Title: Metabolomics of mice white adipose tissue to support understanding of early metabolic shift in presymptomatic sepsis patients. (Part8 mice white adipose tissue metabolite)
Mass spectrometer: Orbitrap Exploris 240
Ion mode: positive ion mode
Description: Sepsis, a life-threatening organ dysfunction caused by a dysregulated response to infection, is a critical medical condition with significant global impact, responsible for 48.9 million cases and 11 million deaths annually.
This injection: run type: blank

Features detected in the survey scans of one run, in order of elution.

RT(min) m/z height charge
4.22 265.112 2.9e4 -
4.22 127.073 2.7e4 -
4.22 509.720 2.5e4 -
4.24 381.800 5.7e4 -
4.24 267.885 2.6e4 -
4.24 166.988 2.4e4 -
4.24 236.149 2.4e4 -
4.24 240.123 2.4e4 -
4.25 254.139 1.2e5 1
4.26 103.050 9.1e4 -
4.26 125.032 2.4e4 -
4.27 148.977 1.8e5 -
4.27 92.996 2.7e4 -
4.28 88.076 2.3e5 -
4.28 137.046 1.9e5 -
4.28 119.959 1.7e5 -
4.28 246.862 6.3e4 -
4.28 88.968 4.9e4 -
4.28 294.908 4.3e4 -
4.28 466.723 2.5e4 -
4.28 216.098 2.2e4 -
4.28 675.249 2.1e4 -
4.30 178.123 4.2e4 -
4.30 102.972 3.7e4 -
4.30 120.058 3.6e4 -
4.31 225.126 1.1e5 -
4.31 279.055 4.1e4 -
4.31 165.055 4.1e4 -
4.31 324.053 3.8e4 -
4.31 104.951 2.4e4 -
4.31 75.100 2.1e4 -
4.32 101.107 5.0e4 -
4.33 69.045 4.0e5 -
4.33 93.055 5.3e4 -
4.33 163.112 2.2e4 -
4.33 366.798 2.2e4 -
4.34 382.717 4.9e4 -
4.34 205.047 3.0e4 -
4.34 142.098 2.5e4 -
4.35 88.076 2.4e5 -
4.35 119.070 7.2e4 -
4.36 146.118 4.5e5 1
4.36 75.044 1.0e5 -
4.36 295.891 6.9e4 -
4.36 294.920 2.7e4 -
4.36 346.009 2.2e4 -
4.36 115.087 2.1e4 -
4.38 121.040 3.0e5 -
4.38 134.081 4.2e4 -
4.38 124.039 3.6e4 -
4.39 184.118 5.4e4 -
4.40 119.086 2.7e4 -
4.41 150.091 4.1e4 -
4.41 241.216 3.2e4 -
4.41 182.081 2.3e4 -
4.44 277.881 2.8e4 -
4.46 260.878 3.1e4 -
4.49 192.159 2.9e4 -
4.50 74.060 3.4e5 -
4.51 203.184 2.2e4 -
4.52 206.121 2.2e4 -
4.54 102.128 6.4e4 -
4.54 511.200 6.1e4 -
4.54 513.678 3.7e4 -
4.54 190.988 2.4e4 -
4.57 111.055 3.7e4 -
4.57 267.896 2.3e4 -
4.58 170.081 3.3e5 1
4.58 152.071 8.6e4 -
4.58 268.154 4.7e4 -
4.58 100.039 2.8e4 -
4.59 381.230 4.9e4 -
4.62 431.819 8.9e4 -
4.62 104.071 5.1e4 -
4.62 241.128 3.3e4 -
4.64 112.051 1.7e5 -
4.64 152.057 7.3e4 -
4.65 86.060 8.7e4 -
4.65 485.811 7.5e4 1
4.65 266.139 5.0e4 -
4.65 211.144 3.4e4 -
4.65 167.972 2.6e4 -
4.65 235.119 2.6e4 -
4.65 266.912 2.2e4 -
4.66 210.112 2.0e5 1
4.66 429.824 2.9e4 -
4.68 96.044 2.4e5 -
4.68 150.055 5.2e4 -
4.69 202.180 2.8e5 1
4.70 109.076 2.8e4 -
4.70 129.102 2.3e4 -
4.70 188.129 2.1e4 -
4.71 94.065 8.6e4 -
4.71 124.097 3.8e4 -
4.71 282.170 2.9e4 -
4.71 129.052 2.7e4 -
4.72 250.144 1.6e5 1
4.73 252.123 1.8e5 1
4.73 163.061 3.9e4 -
4.73 263.110 2.5e4 -
